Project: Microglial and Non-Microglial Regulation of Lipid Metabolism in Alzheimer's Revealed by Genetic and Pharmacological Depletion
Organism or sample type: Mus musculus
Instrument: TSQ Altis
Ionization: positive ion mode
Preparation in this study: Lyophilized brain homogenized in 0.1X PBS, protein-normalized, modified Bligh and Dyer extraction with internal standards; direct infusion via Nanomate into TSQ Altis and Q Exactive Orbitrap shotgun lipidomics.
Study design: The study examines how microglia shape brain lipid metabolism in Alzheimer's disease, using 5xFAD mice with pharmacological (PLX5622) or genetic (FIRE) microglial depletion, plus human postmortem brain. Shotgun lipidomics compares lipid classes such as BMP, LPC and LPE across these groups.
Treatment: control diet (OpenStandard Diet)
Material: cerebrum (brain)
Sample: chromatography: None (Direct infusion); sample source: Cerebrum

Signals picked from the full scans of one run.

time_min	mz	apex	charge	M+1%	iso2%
0.52	573.4	4.6e5	1	37	-
0.52	712.1	8.5e4	-	-	-
0.52	949.9	7.2e4	-	-	-
0.53	869.8	3.3e5	-	-	-
0.53	589.6	2.6e5	-	-	-
0.53	521.3	1.8e5	-	-	-
0.53	702.1	1.0e5	-	-	-
0.53	852.9	7.0e4	-	-	-
0.55	596.8	1.7e5	-	-	-
0.55	719.6	1.6e5	-	-	-
0.55	548.7	1.2e5	-	-	-
0.55	599.7	9.3e4	-	-	-
0.57	715.9	1.4e5	-	-	-
0.57	582.1	1.2e5	-	-	-
0.57	908.7	1.1e5	-	-	-
0.57	583.7	1.1e5	-	-	-
0.57	855.2	1.1e5	-	-	-
0.57	584.4	1.0e5	-	-	-
0.57	730.9	1.0e5	-	-	-
0.57	577.0	8.8e4	-	-	-
0.57	525.8	8.1e4	-	-	-
0.58	569.4	1.7e5	-	-	-
0.58	839.5	1.6e5	-	-	-
0.58	802.1	1.2e5	-	-	-
0.58	879.1	9.1e4	-	-	-
0.58	877.8	8.4e4	-	-	-
0.60	538.0	1.6e5	-	-	-
0.60	728.9	1.0e5	-	-	-
0.60	897.3	8.0e4	-	-	-
0.60	942.7	7.9e4	1	76	-
0.62	513.2	1.8e5	-	-	-
0.62	638.4	1.4e5	-	-	-
0.62	692.5	1.2e5	-	-	-
0.63	536.9	2.4e5	-	-	-
0.63	599.2	1.5e5	-	-	-
0.63	515.0	1.4e5	-	-	-
0.63	631.9	9.2e4	-	-	-
0.65	522.9	1.5e5	-	-	-
0.65	611.9	1.2e5	-	-	-
0.65	657.1	1.0e5	-	-	-
0.65	626.7	9.6e4	-	-	-
0.65	665.0	8.0e4	-	-	-
0.67	593.2	1.7e5	-	-	-
0.67	568.3	1.2e5	-	-	-
0.67	656.2	1.2e5	-	-	-
0.67	837.9	1.1e5	-	-	-
0.67	582.5	1.0e5	-	-	-
0.67	752.0	8.7e4	-	-	-
0.67	893.4	8.3e4	-	-	-
0.68	559.3	2.5e5	-	-	-
0.68	627.5	1.8e5	-	-	-
0.68	624.7	1.1e5	-	-	-
0.68	961.9	1.0e5	-	-	-
0.68	546.9	1.0e5	-	-	-
0.68	712.7	1.0e5	-	-	-
0.68	705.9	9.3e4	-	-	-
0.68	597.8	7.8e4	-	-	-
0.70	615.7	1.2e5	-	-	-
0.70	634.2	9.8e4	-	-	-
0.70	539.7	9.1e4	-	-	-
0.72	616.9	2.1e5	-	-	-
0.72	550.9	1.4e5	-	-	-
0.72	538.8	1.1e5	-	-	-
0.72	714.9	7.9e4	-	-	-
0.72	746.8	7.1e4	-	-	-
0.73	748.5	1.6e5	-	-	-
0.73	724.2	1.2e5	-	-	-
0.73	620.0	1.2e5	1	42	-
0.73	877.5	8.4e4	-	-	-
0.75	906.9	7.4e4	-	-	-
0.77	512.3	1.7e5	-	-	-
0.77	599.4	1.5e5	-	-	-
0.77	595.8	1.4e5	-	-	-
0.77	619.1	1.2e5	-	-	-
0.77	925.7	1.1e5	-	-	-
0.77	590.9	8.2e4	-	-	-
0.77	645.0	8.0e4	-	-	-
0.77	630.1	7.2e4	-	-	-
0.78	524.2	1.9e5	-	-	-
0.78	888.7	1.3e5	-	-	-
0.78	630.8	1.2e5	-	-	-
0.78	862.6	1.1e5	-	-	-
0.78	586.4	1.0e5	-	-	-
0.78	516.6	7.5e4	-	-	-
0.78	864.2	7.1e4	-	-	-
0.80	850.6	1.3e5	-	-	-
0.80	638.9	1.0e5	-	-	-
0.80	698.1	1.0e5	-	-	-
0.80	952.9	8.6e4	-	-	-
0.82	603.7	1.5e5	-	-	-
0.82	522.0	1.4e5	-	-	-
0.82	693.0	9.3e4	-	-	-
0.82	560.6	9.3e4	-	-	-
0.82	612.3	9.3e4	-	-	-
0.82	640.9	9.0e4	-	-	-
0.82	585.9	8.2e4	-	-	-
0.82	820.2	7.6e4	-	-	-
0.83	726.5	2.3e5	-	-	-
0.83	572.4	1.8e5	-	-	-
0.83	945.8	7.1e4	-	-	-
0.85	613.2	1.2e5	-	-	-
0.85	703.8	9.9e4	-	-	-
0.85	607.6	7.9e4	-	-	-
0.87	845.6	1.4e5	-	-	-
0.87	633.0	1.3e5	-	-	-
0.87	928.7	7.4e4	-	-	-
0.87	670.8	7.3e4	-	-	-
0.87	524.6	7.2e4	-	-	-
0.89	661.2	1.7e5	-	-	-
0.89	660.0	1.6e5	-	-	-
0.89	567.0	1.6e5	-	-	-
0.89	552.0	1.5e5	-	-	-
0.89	662.9	1.1e5	-	-	-
0.89	779.2	9.8e4	-	-	-
0.89	535.7	9.4e4	-	-	-
0.89	648.8	9.4e4	-	-	-
0.89	571.0	8.0e4	-	-	-
0.90	596.4	1.6e5	-	-	-
0.90	595.0	1.2e5	-	-	-
0.90	599.1	1.2e5	-	-	-
0.90	556.2	9.2e4	-	-	-
0.90	699.1	8.3e4	-	-	-
0.90	504.6	8.1e4	-	-	-
0.90	540.2	7.7e4	-	-	-
0.92	587.3	1.1e5	-	-	-
0.92	560.9	9.2e4	-	-	-
0.92	542.2	9.2e4	-	-	-
0.94	586.4	1.5e5	-	-	-
0.94	504.1	1.0e5	-	-	-
0.94	708.2	9.3e4	-	-	-
0.95	571.4	3.3e5	-	-	-
0.95	515.5	2.1e5	-	-	-
0.95	582.2	1.0e5	-	-	-
0.97	726.2	1.2e5	-	-	-
0.97	546.4	1.2e5	-	-	-
0.97	725.2	1.2e5	-	-	-
0.97	578.2	1.1e5	-	-	-
0.97	533.4	8.8e4	-	-	-
0.99	833.3	9.3e4	-	-	-
0.99	988.5	7.8e4	-	-	-
5.02	970.1	4.8e5	-	-	-
5.02	997.1	2.0e5	-	-	-
5.02	930.4	1.7e5	-	-	-
5.02	966.8	1.7e5	-	-	-
5.04	673.3	5.8e5	-	-	-
5.04	749.5	5.2e5	-	-	-
5.04	903.6	4.7e5	-	-	-
5.04	854.6	4.7e5	-	-	-
5.04	704.6	4.2e5	-	-	-
5.04	719.6	3.7e5	-	-	-
5.04	623.4	3.3e5	-	-	-
5.04	965.1	2.5e5	-	-	-
5.04	931.7	2.5e5	1	78	-
5.04	935.3	2.4e5	-	-	-
5.04	639.0	2.3e5	-	-	-
5.04	940.9	2.3e5	-	-	-
5.04	923.7	2.3e5	-	-	-
5.04	873.2	2.3e5	-	-	-
5.04	961.8	2.2e5	1	94	-
5.04	919.4	2.1e5	1	91	-
5.04	951.0	2.0e5	-	-	-
5.04	955.3	1.9e5	-	-	-
5.04	977.4	1.9e5	-	-	-
5.04	690.3	1.8e5	-	-	-
5.04	959.3	1.8e5	-	-	-
5.04	954.3	1.7e5	-	-	-
5.04	642.2	1.4e5	-	-	-
5.05	844.7	3.5e5	1	55	-
5.05	625.1	3.3e5	-	-	-
5.05	623.1	2.7e5	-	-	-
5.05	947.3	2.7e5	1	71	-
5.05	991.8	2.3e5	-	-	-
5.05	610.3	2.0e5	-	-	-
5.05	976.4	1.6e5	-	-	-
5.05	975.6	1.4e5	-	-	-
5.06	929.5	2.6e5	-	-	-
5.06	973.0	2.4e5	1	78	-
5.06	994.3	1.9e5	1	95	-
5.06	967.2	1.7e5	-	-	-
5.06	986.2	1.4e5	-	-	-
5.08	649.5	4.8e5	-	-	-
5.08	894.7	3.1e5	-	-	-
5.08	939.9	2.9e5	-	-	-
5.08	944.1	2.8e5	-	-	-
5.08	878.7	2.4e5	-	-	-
5.08	927.0	2.3e5	-	-	-
5.08	995.5	2.2e5	-	-	-
5.08	861.3	2.1e5	-	-	-
5.08	915.3	2.0e5	-	-	-
5.08	949.5	2.0e5	-	-	-
5.08	953.4	1.7e5	-	-	-
5.08	663.8	1.6e5	-	-	-
5.08	963.5	1.6e5	-	-	-
5.09	881.4	3.6e5	-	-	-
5.09	888.2	2.7e5	-	-	-
5.09	872.5	2.7e5	-	-	-
5.09	733.2	2.6e5	-	-	-
5.09	957.7	2.4e5	-	-	-
5.09	916.9	2.3e5	-	-	-
5.09	956.5	2.1e5	-	-	-
